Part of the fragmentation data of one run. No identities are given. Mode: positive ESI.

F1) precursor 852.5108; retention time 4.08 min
strong (>30%): 852.512
weak (<5%): 850.492

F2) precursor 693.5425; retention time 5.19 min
strong (>30%): 89.060 102.068 124.081 133.086 177.113
medium (5-30%): 73.030 80.055 87.045 144.077 146.094

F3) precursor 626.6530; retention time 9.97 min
strong (>30%): 623.032 624.035
medium (5-30%): 477.999 541.011 542.011 559.014 625.041
weak (<5%): 190.902 478.993 540.011

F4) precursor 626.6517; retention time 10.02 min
strong (>30%): 623.032 624.035
medium (5-30%): 190.901 393.971 477.992 478.990 541.011 542.008 559.022 625.034

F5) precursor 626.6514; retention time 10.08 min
strong (>30%): 623.033 624.034
medium (5-30%): 477.990 478.994 541.009 542.011 625.038
weak (<5%): 413.980 559.022 622.033

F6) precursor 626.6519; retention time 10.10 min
strong (>30%): 623.034 624.035
medium (5-30%): 190.900 541.004 625.037
weak (<5%): 476.994 477.991 478.992 542.006 622.026

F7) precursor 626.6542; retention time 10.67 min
strong (>30%): 623.031 624.034
medium (5-30%): 541.010 542.010 625.033
weak (<5%): 353.958 456.990 477.991 540.002 559.019

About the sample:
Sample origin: Homo sapiens
Mass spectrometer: impact
Material: feces
Clinical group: Crohn's disease
Treatment: surgery (ileocolonic resection or colectomy)
Dataset: SEED Grants - IBD Fecal
Accession: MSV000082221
